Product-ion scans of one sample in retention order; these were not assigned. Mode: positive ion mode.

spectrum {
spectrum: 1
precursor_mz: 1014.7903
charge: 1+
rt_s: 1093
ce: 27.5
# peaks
{91.952, 43}
{120.917, 10}
{136.042, 7}
{177.976, 9}
{184.075, 12}
{209.871, 9}
{228.142, 9}
{261.755, 8}
{282.280, 100}
{310.311, 66}
{380.291, 10}
{394.446, 8}
{752.912, 9}
}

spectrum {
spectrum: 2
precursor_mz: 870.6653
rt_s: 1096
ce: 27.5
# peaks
{63.048, 18}
{67.055, 22}
{91.950, 100}
{184.074, 91}
{188.880, 24}
{215.995, 25}
{360.791, 28}
{368.077, 26}
{412.083, 31}
{444.651, 26}
{598.485, 38}
{614.484, 80}
}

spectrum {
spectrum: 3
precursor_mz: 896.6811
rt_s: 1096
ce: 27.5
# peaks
{83.017, 27}
{91.949, 100}
{95.086, 32}
{116.902, 28}
{129.093, 26}
{148.871, 26}
{184.075, 30}
{191.189, 27}
{201.880, 30}
{319.225, 68}
{482.652, 35}
{614.486, 82}
{639.487, 47}
{640.497, 52}
}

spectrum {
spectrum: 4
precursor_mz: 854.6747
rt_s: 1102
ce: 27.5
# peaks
{60.056, 100}
{60.081, 30}
{63.965, 14}
{91.947, 18}
{91.952, 95}
{115.966, 24}
{184.075, 41}
{796.344, 20}
}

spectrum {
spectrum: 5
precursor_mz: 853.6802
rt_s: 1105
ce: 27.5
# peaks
{91.077, 19}
{91.946, 39}
{91.953, 100}
{122.914, 19}
{419.997, 20}
{546.476, 21}
}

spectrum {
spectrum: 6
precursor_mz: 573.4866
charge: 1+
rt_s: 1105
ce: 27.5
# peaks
{51.033, 29}
{58.073, 31}
{67.054, 32}
{71.086, 34}
{81.070, 39}
{91.951, 100}
{95.086, 58}
{116.046, 38}
{150.990, 36}
{166.040, 38}
{225.252, 38}
{234.930, 38}
{261.723, 40}
{413.037, 42}
}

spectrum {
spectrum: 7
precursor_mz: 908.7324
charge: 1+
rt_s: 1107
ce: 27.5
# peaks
{76.103, 28}
{91.948, 58}
{91.954, 100}
{339.287, 43}
{626.248, 32}
}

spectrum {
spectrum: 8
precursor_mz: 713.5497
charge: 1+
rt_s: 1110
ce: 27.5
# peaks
{91.949, 29}
{91.954, 27}
{153.963, 16}
{197.081, 100}
{197.097, 19}
{237.114, 24}
{341.309, 16}
{425.339, 20}
{538.523, 18}
{557.604, 21}
{593.091, 17}
}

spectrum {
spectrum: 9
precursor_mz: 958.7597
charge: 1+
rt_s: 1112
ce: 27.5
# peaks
{88.889, 60}
{91.948, 70}
{91.954, 100}
{176.967, 52}
{226.953, 49}
{253.137, 46}
{268.018, 50}
{345.713, 47}
}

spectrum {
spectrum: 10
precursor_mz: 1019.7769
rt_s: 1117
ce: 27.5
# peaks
{72.959, 30}
{77.032, 32}
{91.055, 65}
{91.954, 100}
{95.086, 40}
{98.082, 31}
{105.070, 36}
{177.983, 36}
{243.849, 38}
{324.880, 38}
{377.425, 41}
{660.570, 43}
}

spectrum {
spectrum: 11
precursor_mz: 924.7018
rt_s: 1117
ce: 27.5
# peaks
{67.055, 26}
{82.887, 21}
{91.950, 100}
{91.955, 46}
{107.085, 22}
{111.119, 22}
{182.159, 24}
{402.204, 26}
{618.425, 26}
{781.010, 31}
{809.467, 30}
}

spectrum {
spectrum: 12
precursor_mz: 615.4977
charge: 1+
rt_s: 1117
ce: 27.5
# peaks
{81.070, 92}
{91.954, 100}
{94.974, 46}
{98.892, 44}
{99.081, 54}
{147.117, 70}
}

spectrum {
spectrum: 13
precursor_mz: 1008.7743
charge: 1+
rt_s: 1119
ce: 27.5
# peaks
{72.981, 22}
{91.953, 100}
{613.373, 30}
{686.802, 29}
{948.560, 31}
}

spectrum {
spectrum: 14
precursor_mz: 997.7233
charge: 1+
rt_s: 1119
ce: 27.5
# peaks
{72.042, 13}
{91.953, 69}
{159.950, 14}
{167.896, 16}
{181.120, 15}
{534.786, 19}
{669.486, 19}
{695.502, 18}
{997.724, 100}
}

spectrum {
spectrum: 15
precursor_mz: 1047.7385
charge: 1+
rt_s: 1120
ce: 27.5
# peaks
{91.949, 100}
{91.955, 57}
{183.201, 25}
{309.280, 39}
{310.786, 29}
{719.499, 68}
{1047.742, 59}
}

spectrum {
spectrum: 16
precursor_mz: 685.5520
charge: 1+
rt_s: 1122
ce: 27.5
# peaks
{91.948, 31}
{91.954, 32}
{106.076, 14}
{119.990, 16}
{190.849, 15}
{286.845, 16}
{317.210, 100}
{522.105, 16}
{685.555, 53}
}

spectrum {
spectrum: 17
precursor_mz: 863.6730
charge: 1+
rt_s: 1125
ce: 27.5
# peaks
{91.952, 27}
{101.890, 8}
{151.971, 10}
{267.915, 8}
{289.178, 100}
{377.331, 10}
{401.295, 9}
{402.813, 10}
{566.550, 12}
{607.432, 21}
{863.682, 76}
}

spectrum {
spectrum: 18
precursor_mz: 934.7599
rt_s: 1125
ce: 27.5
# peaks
{91.952, 100}
{140.955, 23}
{240.967, 24}
{781.771, 29}
}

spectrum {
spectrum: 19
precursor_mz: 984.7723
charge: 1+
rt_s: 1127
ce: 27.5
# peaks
{91.949, 100}
{158.031, 22}
{244.213, 26}
{282.281, 29}
{432.799, 24}
{540.096, 24}
}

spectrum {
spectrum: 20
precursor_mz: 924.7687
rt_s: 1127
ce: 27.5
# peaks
{91.951, 42}
{222.043, 17}
{271.250, 15}
{356.813, 15}
{428.248, 15}
{642.518, 23}
{646.490, 16}
{803.075, 17}
{924.779, 100}
}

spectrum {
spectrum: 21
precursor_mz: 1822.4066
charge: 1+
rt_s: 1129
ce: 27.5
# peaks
{179.771, 6}
{213.662, 7}
{253.749, 7}
{361.391, 9}
{392.403, 8}
{421.441, 8}
{619.475, 23}
{643.473, 10}
{645.485, 14}
{667.475, 16}
{778.175, 8}
{897.697, 54}
{898.708, 22}
{909.277, 12}
{947.714, 100}
{948.709, 49}
}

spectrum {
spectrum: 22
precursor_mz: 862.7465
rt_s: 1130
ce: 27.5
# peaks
{71.086, 35}
{79.067, 28}
{83.086, 41}
{86.868, 31}
{91.950, 100}
{91.955, 41}
{92.942, 30}
{94.075, 33}
{95.086, 71}
{121.101, 34}
{520.005, 40}
{551.504, 56}
{589.482, 50}
}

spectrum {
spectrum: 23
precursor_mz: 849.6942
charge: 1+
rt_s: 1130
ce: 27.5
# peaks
{77.838, 26}
{91.950, 100}
{120.301, 25}
{124.238, 25}
{165.133, 32}
{165.848, 25}
{169.706, 24}
{329.630, 30}
{397.548, 25}
}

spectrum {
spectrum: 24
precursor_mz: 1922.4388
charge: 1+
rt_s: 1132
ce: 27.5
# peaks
{163.324, 3}
{351.231, 14}
{469.945, 3}
{530.349, 3}
{558.224, 3}
{562.993, 3}
{583.683, 3}
{619.476, 7}
{643.475, 8}
{645.496, 4}
{647.508, 16}
{667.465, 7}
{669.486, 61}
{669.594, 5}
{670.493, 14}
{693.488, 6}
{717.488, 10}
{947.712, 77}
{947.893, 6}
{948.716, 26}
{997.728, 100}
{998.730, 42}
}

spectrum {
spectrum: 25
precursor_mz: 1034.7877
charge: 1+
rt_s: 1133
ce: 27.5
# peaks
{79.082, 20}
{91.953, 100}
{92.932, 21}
{164.164, 23}
{310.312, 64}
{532.807, 27}
{801.120, 24}
{822.123, 23}
{996.601, 24}
}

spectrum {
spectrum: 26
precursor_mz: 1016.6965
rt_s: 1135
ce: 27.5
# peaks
{91.948, 40}
{91.954, 91}
{618.768, 30}
{948.705, 100}
{962.123, 25}
}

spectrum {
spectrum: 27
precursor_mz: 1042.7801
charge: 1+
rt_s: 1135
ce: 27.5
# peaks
{79.055, 62}
{91.055, 68}
{91.949, 100}
{91.955, 47}
{93.071, 53}
{95.086, 44}
{104.950, 40}
{105.070, 65}
{117.070, 58}
{133.102, 54}
{143.085, 39}
{159.116, 40}
{182.899, 39}
{184.074, 69}
{203.021, 34}
{226.951, 43}
{287.886, 40}
{635.493, 36}
{672.373, 41}
}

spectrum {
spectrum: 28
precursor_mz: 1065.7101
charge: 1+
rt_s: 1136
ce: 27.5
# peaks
{89.060, 32}
{91.953, 100}
{197.862, 21}
{216.824, 27}
{276.150, 25}
{647.504, 34}
{669.487, 34}
{997.722, 99}
}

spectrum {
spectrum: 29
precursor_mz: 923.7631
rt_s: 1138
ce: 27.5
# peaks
{67.055, 38}
{79.055, 26}
{81.070, 57}
{86.930, 26}
{91.948, 31}
{91.953, 69}
{93.070, 62}
{95.086, 51}
{109.102, 47}
{147.117, 38}
{228.259, 29}
{321.241, 31}
{498.536, 38}
{590.299, 41}
{593.442, 41}
{597.501, 41}
{619.467, 100}
{621.487, 63}
{641.511, 39}
{643.465, 64}
{645.487, 77}
}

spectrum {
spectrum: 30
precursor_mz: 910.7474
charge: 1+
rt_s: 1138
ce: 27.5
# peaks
{81.070, 49}
{85.893, 27}
{91.949, 100}
{91.955, 64}
{93.070, 32}
{144.191, 34}
{285.341, 36}
{575.502, 88}
{633.020, 40}
{715.265, 35}
}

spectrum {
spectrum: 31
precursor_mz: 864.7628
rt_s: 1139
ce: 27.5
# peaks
{67.055, 34}
{71.086, 43}
{81.070, 32}
{91.949, 100}
{95.086, 49}
{107.878, 30}
{182.035, 31}
{279.234, 37}
{551.504, 84}
{591.499, 76}
}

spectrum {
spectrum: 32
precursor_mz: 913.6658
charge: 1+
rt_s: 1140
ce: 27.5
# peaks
{63.468, 18}
{70.164, 20}
{91.951, 100}
{117.167, 17}
{239.917, 23}
{357.000, 23}
}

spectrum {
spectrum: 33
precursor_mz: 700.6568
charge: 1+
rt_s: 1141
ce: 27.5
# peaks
{60.035, 15}
{91.948, 18}
{91.953, 29}
{95.876, 19}
{149.063, 17}
{307.089, 16}
{313.697, 16}
{336.253, 18}
{700.663, 100}
}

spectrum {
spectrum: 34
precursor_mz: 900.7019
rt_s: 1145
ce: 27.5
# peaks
{63.941, 16}
{71.030, 17}
{91.949, 78}
{91.955, 45}
{108.137, 20}
{184.074, 69}
{511.148, 22}
{606.552, 22}
{622.167, 23}
{636.126, 24}
{765.067, 24}
{900.704, 100}
}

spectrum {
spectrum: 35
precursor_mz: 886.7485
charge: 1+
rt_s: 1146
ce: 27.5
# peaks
{67.054, 33}
{81.070, 63}
{91.949, 56}
{91.954, 57}
{95.086, 31}
{123.117, 33}
{138.880, 31}
{149.914, 29}
{163.148, 32}
{184.075, 78}
{314.787, 32}
{368.320, 34}
{573.486, 59}
{575.505, 56}
{599.506, 97}
{601.517, 100}
{629.169, 36}
}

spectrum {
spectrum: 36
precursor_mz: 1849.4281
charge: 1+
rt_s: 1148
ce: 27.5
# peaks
{154.677, 7}
{159.115, 7}
{168.719, 7}
{238.672, 9}
{495.539, 10}
{495.614, 10}
{645.491, 18}
{669.490, 26}
{678.648, 11}
{693.489, 15}
{767.337, 12}
{897.699, 50}
{898.706, 33}
{923.714, 13}
{947.724, 26}
{948.723, 13}
{973.727, 100}
{974.723, 64}
{1382.589, 13}
}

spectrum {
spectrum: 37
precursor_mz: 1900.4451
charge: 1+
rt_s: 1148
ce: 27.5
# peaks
{200.282, 25}
{349.751, 37}
{349.791, 32}
{354.220, 29}
{380.436, 30}
{478.787, 31}
{645.486, 46}
{973.737, 100}
{974.734, 92}
{999.755, 45}
}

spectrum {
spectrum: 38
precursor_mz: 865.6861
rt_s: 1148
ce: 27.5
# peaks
{67.055, 13}
{81.070, 23}
{91.953, 51}
{95.086, 16}
{234.888, 17}
{273.187, 24}
{315.740, 14}
{317.211, 17}
{465.906, 15}
{865.689, 100}
}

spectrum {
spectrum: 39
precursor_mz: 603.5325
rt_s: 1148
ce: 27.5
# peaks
{57.070, 30}
{69.070, 28}
{81.070, 53}
{83.086, 32}
{91.948, 41}
{91.953, 100}
{95.086, 99}
{109.102, 44}
{420.289, 47}
}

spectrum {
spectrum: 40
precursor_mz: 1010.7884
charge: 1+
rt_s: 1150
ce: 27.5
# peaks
{91.952, 100}
{168.964, 21}
{207.122, 21}
{229.055, 22}
}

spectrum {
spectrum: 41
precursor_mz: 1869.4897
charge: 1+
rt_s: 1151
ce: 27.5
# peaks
{131.085, 37}
{145.101, 28}
{151.170, 22}
{203.181, 34}
{337.275, 100}
{361.020, 39}
{432.844, 40}
{499.731, 40}
{599.510, 74}
{647.502, 53}
{684.018, 45}
}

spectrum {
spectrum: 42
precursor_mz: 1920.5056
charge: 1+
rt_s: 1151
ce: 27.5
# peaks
{133.046, 33}
{137.487, 33}
{147.117, 50}
{152.354, 36}
{161.132, 53}
{167.610, 44}
{175.112, 45}
{180.813, 56}
{214.655, 51}
{240.931, 55}
{266.333, 64}
{282.762, 60}
{337.276, 100}
{342.906, 52}
{490.264, 65}
{576.052, 61}
{647.510, 74}
{1408.474, 74}
}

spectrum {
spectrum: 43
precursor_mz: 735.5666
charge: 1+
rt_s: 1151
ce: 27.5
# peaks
{91.950, 32}
{139.186, 6}
{166.970, 6}
{367.225, 100}
{519.513, 6}
{735.571, 54}
}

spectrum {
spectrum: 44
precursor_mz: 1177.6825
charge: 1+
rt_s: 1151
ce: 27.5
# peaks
{90.977, 100}
{91.952, 40}
{117.983, 11}
{158.965, 97}
{226.952, 37}
{251.275, 14}
{628.353, 15}
{686.220, 15}
{973.717, 19}
}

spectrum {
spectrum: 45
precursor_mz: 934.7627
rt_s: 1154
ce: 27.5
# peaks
{91.951, 100}
{164.012, 21}
{631.933, 22}
{694.901, 24}
}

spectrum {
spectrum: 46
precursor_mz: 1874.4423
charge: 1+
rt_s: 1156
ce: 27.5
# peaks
{337.276, 5}
{348.963, 4}
{351.231, 10}
{432.199, 6}
{573.488, 7}
{595.474, 7}
{641.506, 4}
{643.472, 9}
{645.491, 23}
{646.493, 6}
{647.505, 9}
{669.491, 22}
{670.486, 6}
{671.505, 6}
{691.473, 6}
{771.509, 4}
{887.143, 5}
{923.709, 72}
{924.714, 24}
{973.728, 100}
{974.729, 57}
{1781.386, 6}
}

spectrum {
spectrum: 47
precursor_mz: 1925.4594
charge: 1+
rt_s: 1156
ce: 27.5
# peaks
{137.872, 9}
{171.399, 12}
{175.008, 10}
{177.796, 9}
{215.514, 9}
{259.620, 14}
{274.368, 16}
{323.539, 13}
{476.121, 15}
{645.491, 18}
{833.421, 14}
{960.903, 15}
{973.726, 100}
{974.729, 42}
{1441.429, 18}
}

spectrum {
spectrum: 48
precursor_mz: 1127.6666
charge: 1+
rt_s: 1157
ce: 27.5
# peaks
{89.061, 11}
{90.977, 96}
{91.949, 94}
{91.956, 32}
{158.964, 100}
{226.953, 27}
{378.086, 15}
{879.493, 18}
{923.702, 31}
}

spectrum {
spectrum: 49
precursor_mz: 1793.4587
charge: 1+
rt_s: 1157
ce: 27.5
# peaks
{131.001, 47}
{140.745, 55}
{149.201, 48}
{150.693, 53}
{154.299, 49}
{175.735, 68}
{573.480, 100}
{666.402, 85}
{968.091, 84}
}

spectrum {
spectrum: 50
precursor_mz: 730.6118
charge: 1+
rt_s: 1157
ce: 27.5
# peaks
{91.951, 100}
{135.861, 12}
{269.793, 11}
{360.695, 11}
{527.834, 12}
{716.572, 11}
}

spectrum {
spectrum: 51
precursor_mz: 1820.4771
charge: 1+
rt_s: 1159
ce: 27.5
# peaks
{126.227, 18}
{131.086, 16}
{135.116, 20}
{137.133, 17}
{143.085, 21}
{169.355, 19}
{200.144, 16}
{412.640, 23}
{573.490, 100}
{574.494, 37}
{593.188, 25}
{647.509, 35}
{822.258, 29}
{1137.257, 29}
{1428.445, 34}
}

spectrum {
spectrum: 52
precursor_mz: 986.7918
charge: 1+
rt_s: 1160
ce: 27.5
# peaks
{73.043, 26}
{91.949, 100}
{110.146, 29}
{136.849, 29}
{169.221, 28}
{203.816, 27}
{465.320, 35}
{675.088, 30}
{679.721, 33}
{684.756, 33}
{757.650, 31}
}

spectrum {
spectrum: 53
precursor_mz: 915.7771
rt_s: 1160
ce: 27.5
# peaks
{64.977, 23}
{91.953, 100}
{95.086, 37}
{131.088, 33}
{311.334, 30}
{539.279, 30}
{551.637, 31}
}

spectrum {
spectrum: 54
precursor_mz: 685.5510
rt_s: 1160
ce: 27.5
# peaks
{68.056, 26}
{70.078, 25}
{91.947, 29}
{91.953, 100}
{110.124, 33}
{162.950, 31}
{317.210, 98}
{685.552, 66}
}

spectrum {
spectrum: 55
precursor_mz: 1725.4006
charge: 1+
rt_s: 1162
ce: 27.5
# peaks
{126.017, 15}
{144.812, 16}
{169.895, 17}
{203.620, 18}
{216.032, 19}
{251.055, 21}
{315.284, 23}
{490.842, 28}
{619.476, 43}
{765.902, 33}
{769.843, 34}
{847.686, 70}
{848.696, 29}
{873.701, 54}
{899.716, 100}
{900.719, 44}
}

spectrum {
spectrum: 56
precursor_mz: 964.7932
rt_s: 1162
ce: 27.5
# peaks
{81.070, 55}
{83.085, 46}
{88.076, 55}
{91.954, 100}
{93.071, 33}
{95.086, 57}
{97.101, 40}
{109.101, 38}
{339.289, 39}
{373.148, 36}
{511.263, 31}
{601.519, 44}
{603.532, 47}
{615.002, 38}
{625.914, 40}
}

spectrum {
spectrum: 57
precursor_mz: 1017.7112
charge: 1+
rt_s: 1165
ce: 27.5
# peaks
{81.071, 5}
{91.948, 7}
{91.953, 13}
{95.086, 5}
{265.318, 4}
{351.229, 6}
{356.220, 4}
{544.760, 4}
{580.566, 4}
{599.503, 5}
{621.486, 12}
{645.485, 15}
{647.498, 6}
{669.488, 24}
{949.546, 6}
{949.727, 100}
}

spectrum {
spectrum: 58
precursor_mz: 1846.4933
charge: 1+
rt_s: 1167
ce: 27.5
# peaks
{131.086, 42}
{133.100, 34}
{146.798, 38}
{157.102, 33}
{158.149, 39}
{185.509, 36}
{189.589, 39}
{196.412, 39}
{224.994, 44}
{259.783, 41}
{428.617, 55}
{573.487, 100}
{574.492, 60}
{599.507, 88}
{617.082, 63}
{875.731, 61}
}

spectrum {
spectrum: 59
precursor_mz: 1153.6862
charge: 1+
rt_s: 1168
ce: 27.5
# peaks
{90.977, 81}
{91.952, 53}
{158.965, 100}
{226.953, 17}
{255.104, 11}
{630.102, 11}
{950.726, 34}
}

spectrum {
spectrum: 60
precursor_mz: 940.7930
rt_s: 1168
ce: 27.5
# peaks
{67.055, 43}
{81.070, 39}
{91.950, 100}
{95.086, 39}
{109.102, 53}
{117.015, 39}
{167.149, 46}
{168.027, 37}
{283.218, 38}
{835.086, 42}
}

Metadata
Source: Mus musculus
Mass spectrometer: Thermo Q Exactive Orbitrap
Material: blood plasma
Treatment: vehicle
Medium: control diet
Sample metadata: chromatography: Reversed phase; Thermo Acclaim C30 (150 x 2.1mm,3um)
Study: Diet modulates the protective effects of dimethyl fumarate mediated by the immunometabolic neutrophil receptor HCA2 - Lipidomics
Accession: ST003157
